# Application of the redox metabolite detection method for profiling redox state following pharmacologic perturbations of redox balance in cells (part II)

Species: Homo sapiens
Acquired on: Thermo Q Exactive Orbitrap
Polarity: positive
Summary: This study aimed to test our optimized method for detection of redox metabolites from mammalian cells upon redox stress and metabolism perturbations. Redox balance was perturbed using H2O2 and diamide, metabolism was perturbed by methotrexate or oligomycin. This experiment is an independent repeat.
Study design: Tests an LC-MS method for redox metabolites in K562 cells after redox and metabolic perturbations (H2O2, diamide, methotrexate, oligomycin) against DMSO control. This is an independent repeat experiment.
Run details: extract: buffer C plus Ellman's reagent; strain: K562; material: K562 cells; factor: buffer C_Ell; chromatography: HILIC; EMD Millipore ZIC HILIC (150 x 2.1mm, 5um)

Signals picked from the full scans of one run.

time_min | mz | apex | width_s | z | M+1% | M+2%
18.92 | 803.286 | 1.6e5 | 19 | - | - | -
18.92 | 615.310 | 1.6e5 | 9 | - | - | -
18.92 | 678.812 | 1.4e5 | 13 | - | - | -
18.92 | 307.895 | 1.3e5 | 14 | - | - | -
18.92 | 77.642 | 1.2e5 | 17 | - | - | -
18.92 | 129.154 | 1.1e5 | 17 | - | - | -
18.92 | 85.219 | 6.4e4 | 13 | - | - | -
18.95 | 519.838 | 1.2e6 | 19 | - | - | -
18.95 | 212.935 | 1.2e6 | 23 | - | - | -
18.95 | 497.855 | 1.1e6 | 19 | - | - | -
18.95 | 707.810 | 1.1e6 | 19 | - | - | -
18.95 | 550.837 | 1.0e6 | 19 | - | - | -
18.95 | 665.819 | 1.0e6 | 19 | - | - | -
18.95 | 603.819 | 1.0e6 | 19 | - | - | -
18.95 | 561.828 | 9.3e5 | 19 | - | - | -
18.95 | 656.801 | 9.0e5 | 17 | - | - | -
18.95 | 643.837 | 8.9e5 | 19 | - | - | -
18.95 | 594.801 | 8.8e5 | 19 | - | - | -
18.95 | 360.877 | 8.8e5 | 21 | - | - | -
18.95 | 833.784 | 8.1e5 | 15 | - | - | -
18.95 | 729.791 | 7.8e5 | 15 | - | - | -
18.95 | 559.855 | 7.8e5 | 19 | - | - | -
18.95 | 413.859 | 7.8e5 | 23 | - | - | -
18.95 | 769.810 | 7.1e5 | 17 | - | - | -
18.95 | 477.846 | 6.9e5 | 19 | - | - | -
18.95 | 866.757 | 6.9e5 | 15 | - | - | -
18.95 | 917.765 | 6.8e5 | 11 | - | - | -
18.95 | 875.774 | 6.8e5 | 21 | - | - | -
18.95 | 413.872 | 6.7e5 | 21 | - | - | -
18.95 | 455.864 | 6.7e5 | 19 | - | - | -
18.95 | 674.837 | 6.3e5 | 17 | - | - | -
18.95 | 488.838 | 6.2e5 | 23 | - | - | -
18.95 | 950.737 | 5.9e5 | 17 | - | - | -
18.95 | 316.187 | 5.5e5 | 43 | - | - | -
18.95 | 740.783 | 5.5e5 | 19 | - | - | -
18.95 | 793.764 | 5.3e5 | 19 | - | - | -
18.95 | 848.719 | 5.2e5 | 19 | - | - | -
18.95 | 625.800 | 5.1e5 | 9 | - | - | -
18.95 | 358.917 | 4.9e5 | 26 | - | - | -
18.95 | 815.746 | 4.6e5 | 21 | - | - | -
18.95 | 870.701 | 4.4e5 | 19 | - | - | -
18.95 | 811.801 | 4.4e5 | 21 | - | - | -
18.95 | 610.864 | 4.3e5 | 19 | - | - | -
18.95 | 590.855 | 4.1e5 | 21 | - | - | -
18.95 | 853.791 | 4.0e5 | 19 | - | - | -
18.95 | 968.774 | 3.9e5 | 19 | - | - | -
18.95 | 694.846 | 3.9e5 | 23 | - | - | -
18.95 | 948.765 | 3.7e5 | 13 | - | - | -
18.95 | 895.782 | 3.7e5 | 11 | - | - | -
18.95 | 464.856 | 3.7e5 | 21 | - | - | -
18.95 | 835.756 | 3.6e5 | 23 | - | - | -
18.95 | 888.739 | 3.2e5 | 19 | - | - | -
18.95 | 572.820 | 3.1e5 | 9 | - | - | -
18.95 | 613.339 | 2.7e5 | 15 | - | - | -
18.95 | 877.745 | 2.6e5 | 21 | - | - | -
18.95 | 959.754 | 2.6e5 | 19 | - | - | -
18.95 | 708.311 | 2.5e5 | 11 | - | - | -
18.95 | 436.356 | 2.4e5 | 13 | - | - | -
18.95 | 761.292 | 2.3e5 | 9 | 2 | 78 | -
18.95 | 157.083 | 2.2e5 | 21 | - | - | -
18.95 | 540.348 | 2.2e5 | 17 | - | - | -
18.95 | 340.864 | 2.1e5 | 21 | - | - | -
18.95 | 795.737 | 2.1e5 | 21 | - | - | -
18.95 | 425.365 | 2.1e5 | 17 | - | - | -
18.95 | 84.964 | 2.0e5 | 15 | - | - | -
18.95 | 526.830 | 1.9e5 | 19 | - | - | -
18.95 | 562.329 | 1.7e5 | 13 | - | - | -
18.95 | 646.310 | 1.6e5 | 11 | - | - | -
18.95 | 602.348 | 1.6e5 | 9 | - | - | -
18.95 | 296.050 | 1.6e5 | 11 | - | - | -
18.95 | 865.284 | 1.4e5 | 11 | - | - | -
18.95 | 317.915 | 1.4e5 | 11 | - | - | -
18.95 | 72.758 | 1.2e5 | 19 | - | - | -
18.95 | 73.195 | 1.1e5 | 17 | - | - | -
18.99 | 623.827 | 1.2e6 | 23 | - | - | -
18.99 | 212.032 | 1.0e6 | 36 | - | - | -
18.99 | 696.819 | 1.0e6 | 19 | - | - | -
18.99 | 583.810 | 7.8e5 | 19 | - | - | -
18.99 | 800.810 | 7.5e5 | 19 | - | - | -
18.99 | 528.855 | 7.1e5 | 21 | - | - | -
18.99 | 487.841 | 6.9e5 | 19 | - | - | -
18.99 | 751.773 | 4.7e5 | 17 | - | - | -
18.99 | 824.765 | 4.5e5 | 19 | - | - | -
18.99 | 897.756 | 4.2e5 | 19 | - | - | -
18.99 | 910.721 | 4.1e5 | 17 | - | - | -
18.99 | 677.812 | 4.1e5 | 19 | - | - | -
18.99 | 593.830 | 4.0e5 | 21 | - | - | -
18.99 | 711.755 | 3.9e5 | 17 | - | - | -
18.99 | 447.347 | 3.1e5 | 21 | - | - | -
18.99 | 509.348 | 2.7e5 | 13 | - | - | -
18.99 | 990.754 | 2.4e5 | 19 | - | - | -
18.99 | 102.974 | 2.2e5 | 21 | - | - | -
18.99 | 697.320 | 2.2e5 | 21 | - | - | -
18.99 | 778.827 | 1.9e5 | 17 | - | - | -
18.99 | 719.301 | 1.9e5 | 9 | - | - | -
18.99 | 298.921 | 1.8e5 | 21 | - | - | -
18.99 | 784.742 | 1.8e5 | 21 | - | - | -
18.99 | 571.347 | 1.7e5 | 9 | - | - | -
18.99 | 753.745 | 1.7e5 | 13 | - | - | -
18.99 | 488.868 | 1.6e5 | 19 | - | - | -
